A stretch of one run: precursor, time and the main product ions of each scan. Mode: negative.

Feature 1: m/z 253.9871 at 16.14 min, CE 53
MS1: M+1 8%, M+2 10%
80.093(401), 91.974(999), 93.047(953), 152.978(470),
178.945(458), 204.136(490), 218.127(551)

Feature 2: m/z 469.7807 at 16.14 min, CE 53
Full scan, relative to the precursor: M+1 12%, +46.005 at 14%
91.975(999), 103.019(719), 146.885(609), 152.068(636)

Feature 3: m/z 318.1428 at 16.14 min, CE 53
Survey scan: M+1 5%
61.970(494), 91.976(831), 154.064(803), 163.075(999),
192.937(540), 201.877(637), 222.280(622)

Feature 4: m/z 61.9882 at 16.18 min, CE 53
61.988(999)

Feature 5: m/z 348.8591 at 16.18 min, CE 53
60.143(800), 61.767(990), 65.085(862), 74.929(826),
77.441(955), 85.350(999), 91.246(802), 127.417(946),
144.508(993)

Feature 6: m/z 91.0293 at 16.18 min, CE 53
63.596(323), 63.702(269), 88.090(310), 91.030(999)

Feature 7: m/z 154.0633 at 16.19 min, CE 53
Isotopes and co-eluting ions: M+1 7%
92.112(296), 93.046(999), 97.074(306), 139.041(472)

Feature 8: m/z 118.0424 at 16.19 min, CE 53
62.024(461), 74.025(999), 74.032(404), 79.870(417),
91.973(931)

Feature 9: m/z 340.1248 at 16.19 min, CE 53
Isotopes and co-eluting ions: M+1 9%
93.047(602), 100.058(534), 154.063(999), 188.971(300),
224.086(294), 248.233(288), 288.687(404), 322.911(363),
340.123(380)

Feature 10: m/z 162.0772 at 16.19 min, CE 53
65.916(210), 86.046(332), 99.054(999), 99.060(384),
100.058(500), 144.047(424)

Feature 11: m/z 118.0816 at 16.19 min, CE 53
58.038(492), 58.975(467), 74.025(643), 85.867(582),
94.942(586), 118.082(999)

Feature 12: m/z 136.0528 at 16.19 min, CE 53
65.982(412), 91.976(482), 118.042(999), 136.053(996)

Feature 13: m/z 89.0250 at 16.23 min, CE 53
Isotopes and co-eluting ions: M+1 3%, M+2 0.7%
71.014(26), 87.009(20), 89.025(999)

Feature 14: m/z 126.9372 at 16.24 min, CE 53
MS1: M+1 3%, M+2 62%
53.251(229), 58.528(201), 75.787(240), 82.300(213),
82.947(999)

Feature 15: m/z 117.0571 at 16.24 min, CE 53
73.030(982), 92.941(482), 99.927(999), 103.889(543),
113.008(521)

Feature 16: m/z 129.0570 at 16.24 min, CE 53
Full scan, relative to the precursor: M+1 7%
61.025(565), 78.082(578), 85.066(986), 87.046(999)

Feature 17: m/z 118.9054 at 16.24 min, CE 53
51.313(567), 72.789(638), 77.034(670), 86.605(747),
91.975(999)

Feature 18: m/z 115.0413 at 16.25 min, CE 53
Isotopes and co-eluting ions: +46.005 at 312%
65.304(764), 65.722(910), 68.944(797), 69.167(753),
84.931(804), 85.285(823), 87.469(941), 88.352(999),
96.019(862)

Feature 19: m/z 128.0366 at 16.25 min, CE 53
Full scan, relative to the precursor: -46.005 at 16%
57.078(919), 64.501(819), 68.692(789), 72.491(950),
89.163(924), 115.562(999)

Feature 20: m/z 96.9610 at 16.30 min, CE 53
62.144(22), 62.296(25), 76.447(24), 78.959(68),
79.958(291), 96.961(999)

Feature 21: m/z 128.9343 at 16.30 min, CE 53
51.347(380), 57.198(410), 69.588(454), 84.944(999),
100.029(488)

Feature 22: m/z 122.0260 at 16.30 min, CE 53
56.991(446), 78.086(507), 88.068(575), 94.031(999)

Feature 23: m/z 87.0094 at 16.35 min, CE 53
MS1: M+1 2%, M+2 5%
58.314(221), 81.558(221), 87.009(999)

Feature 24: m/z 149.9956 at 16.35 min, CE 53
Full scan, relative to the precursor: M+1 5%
61.519(547), 73.386(693), 82.976(607), 86.442(667),
110.344(645), 134.197(999), 149.995(964)

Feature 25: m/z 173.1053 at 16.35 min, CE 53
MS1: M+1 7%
131.084(999), 154.948(52), 173.106(98)

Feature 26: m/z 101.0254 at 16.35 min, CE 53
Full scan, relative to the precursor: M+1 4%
53.982(504), 56.048(611), 62.045(544), 66.096(549),
66.933(526), 67.922(618), 70.060(582), 78.928(483),
83.941(613), 89.045(591), 91.075(664), 91.976(627),
94.080(628), 96.089(634), 97.910(587), 101.025(999)

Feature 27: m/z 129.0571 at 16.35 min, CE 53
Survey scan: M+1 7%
52.642(592), 55.008(581), 63.810(715), 85.066(999),
85.124(759), 87.206(746), 102.990(731), 113.642(768)

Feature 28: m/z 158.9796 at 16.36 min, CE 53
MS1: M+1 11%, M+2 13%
67.030(335), 90.431(342), 102.990(999), 130.985(839),
151.455(374)

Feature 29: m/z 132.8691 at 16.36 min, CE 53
51.860(326), 52.358(318), 64.646(414), 65.028(398),
77.256(393), 86.143(356), 90.059(457), 97.140(368),
108.589(408), 128.233(383), 132.870(999)

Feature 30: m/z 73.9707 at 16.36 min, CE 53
53.432(835), 54.917(707), 56.225(759), 56.489(896),
57.768(807), 59.119(837), 62.210(757), 63.246(755),
64.575(801), 64.916(819), 65.476(774), 66.265(953),
66.339(846), 66.483(754), 66.692(999), 71.536(895),
73.971(886)

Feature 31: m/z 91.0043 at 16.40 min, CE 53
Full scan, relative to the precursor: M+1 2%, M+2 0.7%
59.383(972), 60.873(909), 67.538(904), 76.707(999),
81.044(848), 89.235(897)

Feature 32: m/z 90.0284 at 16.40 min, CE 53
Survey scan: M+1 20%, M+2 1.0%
71.329(40), 73.654(41), 76.695(42), 81.242(45),
90.028(999)

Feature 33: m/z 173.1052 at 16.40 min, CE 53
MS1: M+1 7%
61.988(481), 114.077(41), 131.084(406), 132.088(999)

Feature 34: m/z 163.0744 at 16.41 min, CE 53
72.035(225), 100.058(999), 145.051(270), 163.075(919)

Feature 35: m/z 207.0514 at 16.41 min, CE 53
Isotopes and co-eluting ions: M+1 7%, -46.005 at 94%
57.987(724), 91.975(999), 145.946(882), 173.905(671),
185.179(695)

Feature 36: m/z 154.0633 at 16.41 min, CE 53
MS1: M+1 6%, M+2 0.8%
76.369(998), 100.367(999), 100.736(905)

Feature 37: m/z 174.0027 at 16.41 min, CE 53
61.988(242), 131.084(327), 132.088(999), 157.083(43)

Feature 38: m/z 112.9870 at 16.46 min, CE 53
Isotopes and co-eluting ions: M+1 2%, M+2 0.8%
62.330(164), 66.854(168), 68.596(197), 68.996(999),
80.552(177), 82.925(168)

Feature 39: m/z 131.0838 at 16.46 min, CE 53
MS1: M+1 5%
68.389(999), 114.466(931)

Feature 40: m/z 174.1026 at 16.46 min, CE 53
131.084(322), 132.088(999), 157.083(47)

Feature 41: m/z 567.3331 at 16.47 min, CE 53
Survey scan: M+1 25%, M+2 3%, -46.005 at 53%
53.908(195), 97.012(263), 131.084(999), 173.106(500),
277.991(235), 284.855(230), 433.063(270), 521.326(408)

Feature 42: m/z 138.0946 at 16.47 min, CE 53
51.473(153), 53.407(151), 65.278(165), 84.971(154),
91.975(452), 138.095(999)

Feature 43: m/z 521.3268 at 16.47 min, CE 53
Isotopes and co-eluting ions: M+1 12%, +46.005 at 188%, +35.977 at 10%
84.104(64), 91.974(94), 131.084(999), 173.104(346),
178.029(76), 347.215(155)

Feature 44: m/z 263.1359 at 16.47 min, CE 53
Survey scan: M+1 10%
55.415(714), 67.919(580), 70.124(607), 72.814(633),
91.975(999)

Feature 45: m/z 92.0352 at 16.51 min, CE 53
52.843(81), 53.282(81), 58.132(93), 64.020(79),
88.909(83), 92.035(999)

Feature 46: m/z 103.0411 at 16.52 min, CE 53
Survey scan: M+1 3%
57.034(615), 59.014(999), 83.805(222), 85.599(209),
90.798(234), 103.041(640)

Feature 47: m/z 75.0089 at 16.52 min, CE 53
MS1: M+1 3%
75.009(999)

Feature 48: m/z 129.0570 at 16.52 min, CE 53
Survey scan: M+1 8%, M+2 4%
66.626(497), 83.874(459), 85.496(439), 91.070(466),
91.975(999), 96.368(599)

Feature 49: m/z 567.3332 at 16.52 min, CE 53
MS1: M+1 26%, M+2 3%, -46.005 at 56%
69.936(673), 154.903(808), 208.943(902), 455.806(999),
544.147(950)

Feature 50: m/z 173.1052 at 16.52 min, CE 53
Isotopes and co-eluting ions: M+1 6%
73.025(79), 91.975(157), 118.968(148), 132.088(179),
133.089(999), 146.961(146)

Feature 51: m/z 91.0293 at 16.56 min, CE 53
51.338(225), 51.659(221), 68.431(227), 80.401(290),
91.030(999)

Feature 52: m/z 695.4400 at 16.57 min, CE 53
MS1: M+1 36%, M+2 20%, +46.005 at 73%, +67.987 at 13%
77.831(501), 131.084(999), 164.510(571), 172.684(482),
193.626(513), 269.995(550), 453.080(605)

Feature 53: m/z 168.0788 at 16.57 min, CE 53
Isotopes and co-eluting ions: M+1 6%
56.355(350), 70.852(344), 72.009(405), 86.442(378),
123.387(441), 152.056(999)

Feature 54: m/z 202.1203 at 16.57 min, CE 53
55.000(173), 72.002(224), 145.100(270), 202.121(999)

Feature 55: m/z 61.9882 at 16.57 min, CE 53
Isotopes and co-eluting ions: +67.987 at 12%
61.988(999)

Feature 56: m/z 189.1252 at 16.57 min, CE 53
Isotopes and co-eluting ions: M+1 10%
54.357(161), 59.211(147), 64.107(180), 72.910(169),
150.764(212), 189.125(999)

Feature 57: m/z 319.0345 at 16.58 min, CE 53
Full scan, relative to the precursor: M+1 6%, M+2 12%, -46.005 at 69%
59.987(685), 72.106(800), 85.949(632), 86.094(999),
91.974(927), 203.082(896)

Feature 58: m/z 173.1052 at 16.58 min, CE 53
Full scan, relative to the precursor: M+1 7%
70.912(203), 78.023(207), 78.977(183), 90.972(264),
91.976(291), 118.968(369), 132.087(371), 133.089(999),
146.962(290)

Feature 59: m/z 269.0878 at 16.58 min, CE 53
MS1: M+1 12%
88.106(544), 89.025(728), 91.973(999), 129.916(538),
140.000(622), 178.099(505), 244.182(678), 246.234(693)

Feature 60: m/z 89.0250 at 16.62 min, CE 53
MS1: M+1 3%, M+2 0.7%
71.014(25), 87.009(18), 89.025(999)

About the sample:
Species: Rattus norvegicus
Mass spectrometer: Thermo Q Exactive Orbitrap
Run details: treatment: fluoxetine; material: serum; health: chronic social isolation (depression model); dose: 15 mg/kg/day; time: 3 weeks treatment; group: Chronic social isolation
Study: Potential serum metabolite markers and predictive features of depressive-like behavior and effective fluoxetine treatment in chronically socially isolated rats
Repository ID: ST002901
